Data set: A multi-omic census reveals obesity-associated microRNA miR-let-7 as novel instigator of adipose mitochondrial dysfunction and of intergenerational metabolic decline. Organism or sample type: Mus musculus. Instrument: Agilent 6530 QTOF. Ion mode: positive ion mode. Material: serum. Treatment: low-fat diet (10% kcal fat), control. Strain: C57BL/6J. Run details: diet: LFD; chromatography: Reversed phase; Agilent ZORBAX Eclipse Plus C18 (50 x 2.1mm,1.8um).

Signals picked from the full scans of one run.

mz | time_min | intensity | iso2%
419.310 | 4.17 | 6.9e2 | -
434.199 | 4.18 | 2.6e3 | -
127.039 | 4.18 | 1.8e3 | -
412.218 | 4.18 | 1.8e3 | -
244.154 | 4.18 | 1.6e3 | -
178.122 | 4.18 | 1.4e3 | -
172.955 | 4.18 | 1.1e3 | -
226.165 | 4.18 | 3.6e3 | -
140.068 | 4.18 | 2.5e3 | -
429.242 | 4.18 | 1.7e3 | -
559.894 | 4.18 | 9.9e2 | -
83.050 | 4.19 | 3.9e3 | -
577.201 | 4.19 | 3.5e3 | -
113.058 | 4.19 | 1.7e3 | -
166.085 | 4.19 | 1.5e3 | -
154.966 | 4.19 | 9.1e2 | -
142.086 | 4.19 | 8.5e2 | -
276.128 | 4.20 | 3.1e3 | -
227.173 | 4.20 | 9.0e2 | -
311.132 | 4.20 | 7.7e2 | -
114.066 | 4.20 | 2.8e3 | -
114.089 | 4.20 | 2.5e3 | -
333.115 | 4.20 | 1.9e3 | -
225.111 | 4.20 | 1.2e3 | -
217.109 | 4.20 | 8.7e2 | -
419.319 | 4.20 | 7.3e2 | -
218.971 | 4.21 | 1.3e3 | -
275.113 | 4.21 | 1.3e3 | -
269.952 | 4.21 | 1.1e3 | -
274.111 | 4.21 | 3.9e3 | -
160.097 | 4.21 | 2.7e3 | -
310.980 | 4.21 | 2.5e3 | -
122.964 | 4.21 | 1.5e3 | -
601.935 | 4.21 | 1.4e3 | -
145.046 | 4.21 | 1.1e3 | -
68.994 | 4.21 | 9.8e2 | -
248.149 | 4.21 | 9.7e2 | -
285.997 | 4.21 | 9.3e2 | -
345.434 | 4.22 | 1.1e3 | -
295.006 | 4.22 | 1.0e3 | -
133.088 | 4.22 | 1.0e3 | -
201.122 | 4.22 | 8.8e2 | -
141.092 | 4.22 | 8.7e2 | -
284.112 | 4.22 | 2.9e3 | -
404.248 | 4.22 | 9.5e2 | -
89.060 | 4.22 | 7.5e2 | -
575.210 | 4.23 | 3.6e3 | -
553.230 | 4.23 | 1.8e3 | -
340.185 | 4.23 | 1.5e3 | -
918.865 | 4.23 | 1.3e3 | -
223.118 | 4.23 | 1.3e3 | -
263.078 | 4.23 | 9.6e2 | -
912.891 | 4.23 | 9.1e2 | -
116.071 | 4.23 | 8.3e2 | -
847.830 | 4.23 | 4.1e3 | -
560.233 | 4.23 | 2.5e3 | -
972.440 | 4.23 | 1.5e3 | -
240.140 | 4.23 | 1.4e3 | -
847.332 | 4.23 | 1.3e3 | -
843.347 | 4.23 | 8.7e2 | -
555.568 | 4.24 | 3.3e3 | -
840.345 | 4.24 | 3.2e3 | -
424.418 | 4.24 | 3.1e3 | -
498.255 | 4.24 | 3.0e3 | -
662.309 | 4.24 | 3.0e3 | -
833.849 | 4.24 | 2.2e3 | -
416.927 | 4.24 | 1.7e3 | -
245.100 | 4.24 | 1.7e3 | -
420.673 | 4.24 | 1.7e3 | -
565.225 | 4.24 | 1.1e3 | -
841.338 | 4.24 | 9.2e2 | -
230.104 | 4.24 | 8.0e2 | -
879.441 | 4.25 | 2.1e3 | -
440.225 | 4.25 | 1.2e3 | -
748.401 | 4.25 | 1.7e3 | -
656.322 | 4.25 | 1.1e3 | -
417.177 | 4.25 | 1.1e3 | -
730.868 | 4.25 | 1.0e3 | -
836.228 | 4.25 | 6.9e2 | -
424.672 | 4.26 | 2.2e3 | -
621.230 | 4.26 | 1.7e3 | -
718.323 | 4.26 | 1.3e3 | -
748.147 | 4.26 | 1.1e3 | -
549.173 | 4.26 | 1.0e3 | -
997.535 | 4.26 | 8.6e2 | -
547.308 | 4.26 | 2.8e3 | -
634.342 | 4.26 | 2.8e3 | -
837.729 | 4.26 | 1.3e3 | -
740.362 | 4.26 | 1.0e3 | -
599.121 | 4.26 | 1.0e3 | -
76.040 | 4.27 | 4.1e3 | -
569.285 | 4.27 | 1.3e3 | -
735.769 | 4.27 | 1.2e3 | -
103.040 | 4.27 | 1.1e3 | -
849.218 | 4.27 | 1.1e3 | -
486.581 | 4.27 | 1.0e3 | -
850.210 | 4.27 | 7.6e2 | -
320.187 | 4.27 | 7.6e2 | -
597.783 | 4.27 | 1.6e3 | -
842.224 | 4.27 | 7.1e2 | -
118.086 | 4.28 | 3.8e3 | -
347.133 | 4.28 | 3.6e3 | -
781.334 | 4.28 | 1.6e3 | -
311.168 | 4.28 | 1.6e3 | -
262.163 | 4.28 | 1.6e3 | -
838.444 | 4.28 | 2.3e3 | -
410.105 | 4.28 | 1.7e3 | -
295.140 | 4.28 | 1.7e3 | -
432.087 | 4.28 | 1.4e3 | -
319.138 | 4.28 | 1.3e3 | -
620.747 | 4.28 | 9.0e2 | -
419.316 | 4.28 | 7.2e2 | -
114.066 | 4.29 | 2.7e3 | -
419.729 | 4.29 | 2.7e3 | -
594.824 | 4.29 | 2.4e3 | -
619.232 | 4.29 | 2.2e3 | -
597.259 | 4.29 | 9.3e2 | -
614.279 | 4.29 | 8.2e2 | -
595.072 | 4.30 | 2.9e3 | -
144.080 | 4.30 | 2.8e3 | -
792.762 | 4.30 | 2.0e3 | -
305.158 | 4.30 | 8.3e2 | -
114.088 | 4.30 | 2.3e3 | -
372.224 | 4.31 | 2.7e3 | -
652.796 | 4.31 | 1.7e3 | -
257.099 | 4.31 | 1.2e3 | -
671.268 | 4.31 | 8.6e2 | -
182.985 | 4.31 | 4.0e3 | -
325.147 | 4.31 | 3.7e3 | -
90.508 | 4.31 | 1.1e3 | -
101.078 | 4.32 | 1.6e3 | -
110.009 | 4.32 | 8.1e2 | -
177.111 | 4.32 | 6.9e2 | -
179.991 | 4.32 | 1.5e3 | -
136.052 | 4.32 | 1.1e3 | -
108.961 | 4.32 | 7.1e2 | -
179.128 | 4.33 | 2.5e3 | -
219.042 | 4.33 | 2.2e3 | -
201.111 | 4.33 | 2.0e3 | -
1002.785 | 4.33 | 9.2e2 | -
669.025 | 4.33 | 1.5e3 | -
668.853 | 4.33 | 1.4e3 | -
517.296 | 4.33 | 1.1e3 | -
1003.027 | 4.33 | 1.0e3 | -
802.826 | 4.33 | 8.9e2 | -
527.239 | 4.33 | 8.8e2 | -
239.145 | 4.33 | 8.4e2 | -
243.121 | 4.34 | 1.2e3 | -
154.967 | 4.34 | 1.0e3 | -
136.054 | 4.34 | 9.4e2 | -
84.960 | 4.34 | 8.8e2 | -
663.263 | 4.34 | 8.5e2 | -
803.025 | 4.34 | 7.7e2 | -
190.107 | 4.34 | 1.2e3 | -
110.013 | 4.34 | 8.6e2 | -
311.151 | 4.34 | 7.1e2 | -
425.168 | 4.35 | 8.5e2 | -
358.151 | 4.36 | 2.9e3 | -
245.185 | 4.36 | 2.8e3 | -
765.378 | 4.36 | 2.2e3 | -
194.142 | 4.36 | 1.0e3 | -
159.968 | 4.36 | 7.1e2 | -
131.930 | 4.36 | 7.0e2 | -
344.681 | 4.36 | 4.0e3 | -
276.064 | 4.36 | 3.7e3 | -
140.069 | 4.36 | 2.3e3 | -
210.167 | 4.36 | 1.7e3 | -
218.175 | 4.36 | 1.4e3 | -
125.061 | 4.36 | 9.8e2 | -
61.039 | 4.36 | 9.4e2 | -
259.117 | 4.37 | 1.7e3 | -
192.099 | 4.37 | 1.3e3 | -
167.013 | 4.37 | 1.2e3 | -
117.092 | 4.37 | 1.2e3 | -
709.281 | 4.37 | 7.7e2 | -
151.036 | 4.37 | 7.7e2 | -
377.178 | 4.37 | 3.5e3 | -
860.438 | 4.37 | 1.6e3 | -
207.066 | 4.37 | 1.3e3 | -
401.274 | 4.37 | 1.2e3 | -
110.010 | 4.37 | 1.1e3 | -
98.984 | 4.37 | 8.8e2 | -
195.123 | 4.37 | 7.5e2 | -
434.284 | 4.38 | 3.0e3 | -
386.206 | 4.38 | 2.4e3 | -
567.114 | 4.38 | 1.9e3 | -
188.070 | 4.38 | 1.3e3 | -
113.962 | 4.38 | 1.0e3 | -
159.007 | 4.38 | 8.8e2 | -
581.533 | 4.38 | 8.6e2 | -
415.253 | 4.38 | 4.2e3 | -
76.040 | 4.38 | 4.1e3 | -
289.127 | 4.38 | 3.1e3 | -
453.209 | 4.38 | 2.8e3 | -
391.161 | 4.38 | 2.4e3 | -
421.169 | 4.38 | 1.3e3 | -
232.117 | 4.38 | 9.2e2 | -
428.189 | 4.39 | 3.4e3 | -
278.143 | 4.39 | 2.7e3 | -
284.169 | 4.39 | 2.4e3 | -
